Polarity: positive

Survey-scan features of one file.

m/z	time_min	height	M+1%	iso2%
102.038	12.83	4.1e0	-	-
182.957	12.84	3.8e1	-	-
438.361	12.84	8.6e0	-	-
114.079	12.84	8.6e0	-	-
110.520	12.84	5.1e0	-	-
385.298	12.85	8.5e1	-	-
407.348	12.85	3.3e1	-	-
155.977	12.85	1.3e1	-	-
108.527	12.85	5.1e0	-	-
340.365	12.85	3.9e1	-	-
113.016	12.86	3.8e1	-	-
564.523	12.86	6.1e0	-	-
151.985	12.87	9.1e0	-	-
473.360	12.89	5.1e1	-	-
561.425	12.90	9.1e0	-	-
451.434	12.90	6.1e0	-	-
111.522	12.90	5.4e1	-	-
424.369	12.90	2.3e1	-	-
117.969	12.90	1.3e1	-	-
124.957	12.90	9.1e0	-	-
101.075	12.91	1.7e1	-	-
556.404	12.91	8.1e0	-	-
158.969	12.92	4.9e1	-	-
615.593	12.92	3.4e0	-	-
386.295	12.93	2.4e1	-	-
619.461	12.93	1.4e1	-	-
531.401	12.94	7.0e1	-	-
545.396	12.94	2.6e1	-	-
517.362	12.94	1.5e1	-	-
115.966	12.96	3.9e1	-	-
153.961	12.96	1.0e1	-	-
140.997	12.97	4.6e1	-	-
186.978	12.97	3.8e1	-	-
140.954	12.97	2.3e1	-	-
101.070	12.97	2.2e1	-	-
108.019	12.98	1.0e1	-	-
429.324	12.99	8.1e1	-	-
108.966	12.99	1.6e1	-	-
156.989	12.99	1.1e1	-	-
141.964	13.00	7.2e1	-	-
890.563	13.00	3.9e1	-	-
874.523	13.01	2.8e1	-	-
464.213	13.01	1.5e1	-	-
619.432	13.01	1.4e1	-	-
111.521	13.01	5.1e1	-	-
109.964	13.02	8.1e0	-	-
531.410	13.03	1.0e2	-	-
550.425	13.03	2.7e1	-	-
313.907	13.03	1.1e1	-	-
101.004	13.03	1.1e1	-	-
113.967	13.04	4.2e1	-	-
128.958	13.04	1.8e1	-	-
929.402	13.04	5.2e0	-	-
139.995	13.05	9.2e1	-	-
182.972	13.05	8.3e1	-	-
890.553	13.05	6.0e1	-	-
465.228	13.06	5.8e1	-	-
110.021	13.06	4.5e1	-	-
465.722	13.06	3.2e1	-	-
139.992	13.06	9.7e1	-	-
711.469	13.06	7.2e1	-	-
896.511	13.06	6.5e1	-	-
112.519	13.06	3.4e1	-	-
546.393	13.06	2.9e1	-	-
363.319	13.06	2.0e1	-	-
456.221	13.06	7.1e0	-	-
549.412	13.07	5.9e1	-	-
897.480	13.07	2.2e1	-	-
538.539	13.07	9.1e0	-	-
341.276	13.08	5.4e1	-	-
545.385	13.09	5.3e1	-	-
874.532	13.09	4.3e1	-	-
223.991	13.09	3.9e1	-	-
855.507	13.09	1.3e1	-	-
827.430	13.09	7.1e0	-	-
140.956	13.10	2.5e1	-	-
101.510	13.10	1.1e1	-	-
176.968	13.11	7.2e0	-	-
158.967	13.12	3.6e1	-	-
897.491	13.12	1.7e1	-	-
126.975	13.12	1.2e1	-	-
256.913	13.12	1.1e1	-	-
243.895	13.12	2.9e1	-	-
138.978	13.12	2.1e1	-	-
155.974	13.13	1.5e1	-	-
149.951	13.13	6.4e0	-	-
468.460	13.14	6.1e0	-	-
154.976	13.15	5.1e1	-	-
151.979	13.15	1.0e1	-	-
526.430	13.17	3.1e1	-	-
124.970	13.17	1.2e1	-	-
926.441	13.17	6.1e0	-	-
291.884	13.17	6.1e0	-	-
158.971	13.18	5.0e1	-	-
128.947	13.18	1.8e1	-	-
166.990	13.18	9.0e0	-	-
100.958	13.20	8.2e0	-	-
182.965	13.21	6.4e1	-	-
142.990	13.21	2.2e1	-	-
108.968	13.22	1.8e1	-	-
138.971	13.22	1.5e1	-	-
261.232	13.22	1.3e1	-	-
570.458	13.23	2.3e1	-	-
108.025	13.23	1.3e1	-	-
245.865	13.23	1.1e1	-	-
580.579	13.23	8.1e0	-	-
650.229	13.23	4.1e0	-	-
243.891	13.23	2.2e1	-	-
531.272	13.24	6.0e1	-	-
100.009	13.25	1.9e1	-	-
142.997	13.25	1.8e1	-	-
130.982	13.26	1.4e1	-	-
147.953	13.27	1.4e1	-	-
284.936	13.27	8.2e0	-	-
100.510	13.28	6.5e1	-	-
182.970	13.28	7.6e1	-	-
143.966	13.28	5.7e1	-	-
113.966	13.28	3.5e1	-	-
141.983	13.29	5.5e1	-	-
115.969	13.29	4.1e1	-	-
184.992	13.31	6.9e1	-	-
223.996	13.31	5.6e1	-	-
100.013	13.31	2.1e1	-	-
604.204	13.31	1.8e1	-	-
125.967	13.32	1.7e1	-	-
302.978	13.32	1.2e1	-	-
100.956	13.32	7.1e0	-	-
178.985	13.33	1.4e1	-	-
128.960	13.34	1.4e1	-	-
658.496	13.34	5.1e0	-	-
165.994	13.34	3.2e1	-	-
224.993	13.34	1.2e1	-	-
111.524	13.35	5.0e1	-	-
110.020	13.35	4.5e1	-	-
110.968	13.35	8.1e0	-	-
634.650	13.35	6.2e0	-	-
565.194	13.36	3.2e1	-	-
339.265	13.36	1.4e1	-	-
101.073	13.37	2.7e1	-	-
128.953	13.38	1.9e1	-	-
100.962	13.38	1.1e1	-	-
150.001	13.38	7.0e0	-	-
143.963	13.39	5.7e1	-	-
491.162	13.39	3.4e1	-	-
509.305	13.39	5.6e1	-	-
165.989	13.39	4.0e1	-	-
125.989	13.40	8.5e0	-	-
487.354	13.41	4.8e1	-	-
151.992	13.41	8.1e0	-	-
338.283	13.42	9.6e1	-	-
341.292	13.43	1.4e1	-	-
438.408	13.44	1.7e1	-	-
184.991	13.45	8.4e1	-	-
112.521	13.45	3.8e1	-	-
143.967	13.47	5.9e1	-	-
487.367	13.47	4.7e1	-	-
142.994	13.47	2.3e1	-	-
117.960	13.47	1.7e1	-	-
891.459	13.47	5.1e0	-	-
435.257	13.48	5.4e1	-	-
113.016	13.48	2.8e1	-	-
436.381	13.48	9.1e0	-	-
130.966	13.48	6.3e0	-	-
491.181	13.49	6.2e1	-	-
154.973	13.49	5.8e1	-	-
158.971	13.49	2.9e1	-	-
529.387	13.50	2.2e1	-	-
943.546	13.50	1.3e1	-	-
458.244	13.50	2.6e1	-	-
125.975	13.50	1.9e1	-	-
117.965	13.50	1.8e1	-	-
102.086	13.50	8.3e0	-	-
140.953	13.51	2.3e1	-	-
144.983	13.52	1.7e1	-	-
466.436	13.53	1.0e1	-	-
151.991	13.53	5.1e0	-	-
490.201	13.54	9.5e0	-	-
149.950	13.54	6.1e0	-	-
101.073	13.55	2.8e1	-	-
182.969	13.56	9.0e1	-	-
183.972	13.56	2.1e1	-	-
604.237	13.56	1.6e1	-	-
622.671	13.56	6.1e0	-	-
417.248	13.57	1.1e2	-	-
338.284	13.57	8.6e1	-	-
531.262	13.57	4.4e1	-	-
115.966	13.57	3.9e1	-	-
593.113	13.58	1.2e1	-	-
149.988	13.58	1.2e1	-	-
111.978	13.58	1.1e1	-	-
223.996	13.59	6.4e1	-	-
263.241	13.59	4.7e1	-	-
100.013	13.59	1.8e1	-	-
509.382	13.59	9.5e0	-	-
616.389	13.59	9.1e0	-	-
602.558	13.59	9.1e0	-	-
184.994	13.60	7.6e1	-	-
435.264	13.60	6.1e1	-	-
140.998	13.60	4.9e1	-	-
178.998	13.60	1.7e1	-	-
488.166	13.60	1.0e1	-	-
660.639	13.60	6.1e0	-	-
154.978	13.61	3.9e1	-	-
138.975	13.61	2.0e1	-	-
112.521	13.61	3.9e1	-	-
319.302	13.61	1.3e1	-	-
114.021	13.61	1.3e1	-	-
457.238	13.62	9.8e1	-	-
165.991	13.62	3.5e1	-	-
146.977	13.62	6.1e0	-	-
143.966	13.64	6.8e1	-	-
115.968	13.65	2.8e1	-	-
124.963	13.66	8.1e0	-	-
277.221	13.67	1.9e1	-	-
530.153	13.67	1.6e1	-	-
125.990	13.67	7.1e0	-	-
155.977	13.67	6.7e0	-	-
488.173	13.67	1.2e1	-	-
117.965	13.68	1.6e1	-	-
114.075	13.68	1.1e1	-	-
465.434	13.68	5.7e0	-	-
184.991	13.69	7.8e1	-	-
144.992	13.69	1.6e1	-	-
124.958	13.70	9.1e0	-	-
114.014	13.70	7.1e0	-	-
171.153	13.70	6.9e0	-	-
491.184	13.71	4.8e1	-	-
137.971	13.71	2.5e1	-	-
538.555	13.71	9.1e0	-	-
113.519	13.71	7.1e0	-	-
243.892	13.72	3.1e1	-	-
482.431	13.72	1.9e1	-	-
100.014	13.72	1.7e1	-	-
335.142	13.73	1.4e1	-	-
589.426	13.73	1.2e1	-	-
748.449	13.73	7.1e0	-	-
183.973	13.74	1.8e1	-	-
167.004	13.75	8.1e0	-	-
452.278	13.75	8.1e0	-	-
139.992	13.76	1.0e2	-	-
178.990	13.76	1.8e1	-	-
336.330	13.77	1.0e2	-	-
111.522	13.77	6.7e1	-	-
165.990	13.77	3.1e1	-	-
263.245	13.77	2.8e1	-	-
648.615	13.77	8.1e0	-	-
113.020	13.78	3.4e1	-	-
146.986	13.78	9.1e0	-	-
241.881	13.78	1.6e1	-	-
746.552	13.78	1.2e1	-	-
124.963	13.78	1.0e1	-	-
473.343	13.79	2.9e1	-	-
184.993	13.80	8.2e1	-	-
143.965	13.80	7.1e1	-	-
520.459	13.80	7.1e0	-	-
590.563	13.81	1.1e1	-	-
100.509	13.82	7.1e1	-	-
113.016	13.82	4.0e1	-	-
742.485	13.82	1.3e1	-	-
385.299	13.83	3.6e1	-	-
154.973	13.83	3.9e1	-	-
284.917	13.83	1.6e1	-	-
128.966	13.83	6.9e0	-	-
101.071	13.84	2.7e1	-	-
450.400	13.84	1.5e1	-	-
186.982	13.85	4.7e1	-	-
478.419	13.85	1.3e1	-	-
424.374	13.86	1.9e1	-	-
457.223	13.87	3.8e1	-	-
111.974	13.89	1.2e1	-	-
156.993	13.89	2.0e1	-	-
608.635	13.89	1.9e1	-	-
144.986	13.89	1.9e1	-	-
223.993	13.90	6.5e1	-	-
140.997	13.90	4.8e1	-	-
115.967	13.90	3.5e1	-	-
100.008	13.91	2.1e1	-	-
490.433	13.92	1.5e1	-	-
245.890	13.94	1.8e1	-	-
527.253	13.95	2.0e1	-	-
639.187	13.95	9.1e0	-	-
713.184	13.95	9.1e0	-	-
536.196	13.97	3.5e1	-	-
633.398	13.97	1.9e1	-	-
600.414	13.97	1.9e1	-	-
337.277	13.99	9.2e1	-	-
112.518	13.99	4.2e1	-	-
491.261	13.99	3.5e1	-	-
545.390	13.99	1.2e1	-	-
290.619	14.00	4.9e1	-	-
142.990	14.00	1.7e1	-	-
313.909	14.00	1.6e1	-	-
596.584	14.00	1.5e1	-	-
113.956	14.00	1.3e1	-	-
473.254	14.00	2.4e1	-	-
483.282	14.01	9.7e1	-	-
578.202	14.01	8.0e1	-	-
966.550	14.02	2.9e1	-	-
108.963	14.02	1.0e1	-	-
532.186	14.02	9.9e0	-	-
537.204	14.03	5.4e1	-	-
140.999	14.03	4.8e1	-	-
457.227	14.03	3.3e1	-	-
165.998	14.03	2.7e1	-	-
100.512	14.04	7.2e1	-	-
270.104	14.04	6.1e1	-	-
114.022	14.04	7.1e0	-	-
100.014	14.05	1.7e1	-	-
488.397	14.05	1.4e1	-	-
223.992	14.05	6.0e1	-	-
540.193	14.05	6.0e1	-	-
304.980	14.05	4.2e1	-	-
337.280	14.06	9.8e1	-	-
988.518	14.06	2.2e1	-	-
113.018	14.07	3.6e1	-	-
636.657	14.07	1.6e1	-	-
125.964	14.07	1.5e1	-	-
648.645	14.07	1.1e1	-	-
658.474	14.07	9.0e0	-	-
286.901	14.07	7.1e0	-	-
624.666	14.07	7.1e0	-	-
302.987	14.08	7.6e1	-	-
417.239	14.08	5.5e1	-	-
580.590	14.08	2.7e1	-	-
592.577	14.08	1.8e1	-	-
270.099	14.09	6.0e1	-	-
355.289	14.09	4.8e1	-	-
338.296	14.09	3.0e1	-	-
140.961	14.11	1.2e1	-	-
332.132	14.11	2.2e1	-	-
263.244	14.12	4.8e1	-	-
676.676	14.12	1.3e1	-	-
482.379	14.12	1.2e1	-	-
480.465	14.13	2.2e1	-	-
284.921	14.13	1.9e1	-	-
140.998	14.14	4.8e1	-	-
494.460	14.14	2.0e1	-	-
751.501	14.14	1.9e1	-	-
243.221	14.14	1.7e1	-	-
108.018	14.14	8.5e0	-	-
443.347	14.15	3.2e1	-	-
562.530	14.15	1.9e1	-	-
482.465	14.16	2.6e1	-	-
142.994	14.16	2.5e1	-	-
143.968	14.16	5.4e1	-	-
484.272	14.16	2.8e1	-	-
435.301	14.16	9.4e0	-	-
541.191	14.17	8.1e1	-	-
457.241	14.17	3.4e1	-	-
839.378	14.17	1.4e1	-	-
622.620	14.17	1.4e1	-	-
123.119	14.17	1.1e1	-	-
270.102	14.18	6.3e1	-	-
527.251	14.18	3.8e1	-	-
261.224	14.18	3.8e1	-	-
280.242	14.19	9.0e1	-	-
302.988	14.19	7.2e1	-	-
488.396	14.19	1.5e1	-	-
593.578	14.19	1.5e1	-	-
290.622	14.20	5.3e1	-	-
178.993	14.20	1.4e1	-	-
108.023	14.20	6.5e0	-	-
497.310	14.21	6.3e1	-	-
507.229	14.21	1.9e1	-	-
735.457	14.22	8.5e1	-	-
143.958	14.22	5.1e1	-	-
443.336	14.22	3.1e1	-	-
516.461	14.22	1.4e1	-	-
712.482	14.22	8.6e1	-	-
154.971	14.22	2.4e1	-	-
498.332	14.22	2.2e1	-	-
519.496	14.22	1.2e1	-	-
509.357	14.22	1.2e1	-	-
728.500	14.23	8.8e1	-	-
639.151	14.23	3.0e1	-	-
625.826	14.23	2.8e1	-	-
540.193	14.24	4.7e1	-	-
186.983	14.24	3.6e1	-	-
806.391	14.24	2.8e1	-	-
627.350	14.24	2.2e1	-	-
709.133	14.24	1.2e1	-	-
112.518	14.25	3.2e1	-	-
141.952	14.26	1.9e1	-	-
493.465	14.26	1.8e1	-	-
741.411	14.26	1.6e1	-	-
513.416	14.26	1.1e1	-	-
813.417	14.27	3.2e1	-	-
567.559	14.27	1.1e1	-	-
616.420	14.27	9.1e1	-	-
186.988	14.27	3.7e1	-	-
263.241	14.28	4.2e1	-	-
624.638	14.29	2.0e1	-	-
633.417	14.30	1.2e2	-	-
616.431	14.30	8.2e1	-	-
534.497	14.30	2.1e1	-	-
302.980	14.31	7.8e1	-	-
468.452	14.31	2.9e1	-	-
182.964	14.32	8.3e1	-	-
482.446	14.32	4.6e1	-	-
158.968	14.32	2.1e1	-	-
